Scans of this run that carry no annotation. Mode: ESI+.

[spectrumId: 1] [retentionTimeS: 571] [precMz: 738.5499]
Ion m/z,Intensity
484.3237,60
738.5491,9999

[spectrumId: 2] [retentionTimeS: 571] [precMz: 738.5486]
Ion m/z,Intensity
484.3259,111
738.5490,9999

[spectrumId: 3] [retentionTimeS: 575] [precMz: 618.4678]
Ion m/z,Intensity
125.9926,417
158.9631,373
204.9748,296
247.9307,310
248.9812,310
267.9380,294
269.9376,350
289.9419,460
290.9261,532
329.9612,339
331.9516,1125
333.9456,431
351.9612,453
393.9662,1239
413.9725,1028
415.3162,314
415.9714,887
455.9869,1241
457.9810,444
475.9956,1870
477.9889,2893
478.9945,352
540.0067,6191
541.0065,444
550.4802,9999
551.4831,4331
552.4829,779
558.0151,2052

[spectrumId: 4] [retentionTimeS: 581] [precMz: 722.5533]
Ion m/z,Intensity
184.0728,213
216.9227,84
226.9539,57
284.2934,68
538.5178,52
542.4943,72
685.4338,171
686.4395,78
719.5228,51
720.5900,65
722.5538,9999

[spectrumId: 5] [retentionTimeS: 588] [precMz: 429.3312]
Ion m/z,Intensity
90.9757,488
123.0395,235
125.0207,161
125.0922,159
158.9626,1011
184.8882,413
226.9517,484
311.2954,333
427.2979,551
429.3307,9999

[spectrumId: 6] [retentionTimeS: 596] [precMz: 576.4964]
Ion m/z,Intensity
90.9759,384
184.8892,282
200.9520,209
216.9215,220
226.9500,198
252.8778,172
283.2805,215
346.7868,198
573.4246,231
573.4904,231
574.4819,246
576.4942,9999

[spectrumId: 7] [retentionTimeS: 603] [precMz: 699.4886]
Ion m/z,Intensity
158.9671,252
187.0445,437
200.9539,426
218.9182,272
226.9510,1814
287.1953,1218
311.2880,211
395.2678,247
409.2461,236
427.2567,1811
428.2594,298
457.2609,897
458.2682,198
554.4466,357
555.4528,272
560.5060,527
578.5129,1012
579.5057,288
580.5164,229
637.4924,280
652.4802,280
658.4774,213
669.4786,5239
670.4832,3762
671.4939,509
699.4874,9999

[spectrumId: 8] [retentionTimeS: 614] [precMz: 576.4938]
Ion m/z,Intensity
80.9466,127
179.0685,134
200.9508,139
209.0799,125
216.9209,222
243.9446,124
334.2391,850
335.2407,198
352.2419,107
371.1605,127
435.2746,109
443.3531,117
519.4273,114
555.5572,171
573.4354,196
573.5035,327
573.5699,121
574.4912,175
576.4901,9999

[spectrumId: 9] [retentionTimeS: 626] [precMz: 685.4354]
Ion m/z,Intensity
140.0692,406
158.9627,1091
200.9468,357
216.9241,2340
218.9193,913
226.9497,1664
237.1092,498
311.3014,377
342.8661,373
617.4364,332
620.4253,560
620.5291,734
622.5378,3166
623.5475,564
682.1561,357
682.4628,1577
682.5716,419
682.7979,543
683.1271,328
683.4044,353
683.4670,693
683.5661,386
685.4331,9999

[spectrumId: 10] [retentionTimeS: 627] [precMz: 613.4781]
Ion m/z,Intensity
158.9629,669
200.9498,445
216.9242,2287
223.0916,410
226.9499,1153
237.1082,821
264.2671,1500
282.2791,445
283.2618,3293
284.2651,811
317.2086,7821
318.2094,1305
319.2229,557
349.1677,371
370.2285,816
548.4993,1495
549.5003,845
610.4472,410
610.5144,6772
611.3336,840
611.5222,3059
613.4795,9999

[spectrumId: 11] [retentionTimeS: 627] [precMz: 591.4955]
Ion m/z,Intensity
80.9491,698
90.9750,508
123.0395,418
158.9635,1228
192.9204,426
200.9508,1099
216.9220,1090
226.9492,1025
252.2692,1116
252.8790,723
264.2683,9999
265.2715,3175
282.2773,2731
283.2813,655
293.2101,1344
295.2267,1193
321.2404,2067
323.2556,1465
324.2542,564
348.2484,465
570.5212,487
571.5259,452
588.5514,3725
589.3411,659
589.3923,870
589.4799,5207
589.5529,1400
591.4874,9900

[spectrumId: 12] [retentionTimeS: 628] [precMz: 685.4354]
Ion m/z,Intensity
90.9768,459
158.9624,1244
216.9208,1877
218.9176,427
226.9510,2597
227.9513,473
548.5015,684
620.4330,1014
620.5276,427
622.5375,3645
623.5438,358
682.1246,597
682.4570,1670
682.7988,982
683.1347,615
683.4422,840
683.6339,372
685.4315,9999

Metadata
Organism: Mus musculus
MS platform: maXis
Material: feces
Treatment: Salmonella infection
Extract: 50% methanol
Time: day 15
Method: C18 reverse phase, positive ESI, Bruker maXis Impact
Health: unhealthy (Salmonella infected)
Sex: female
Dataset: SEED - Mouse Fecal Samples
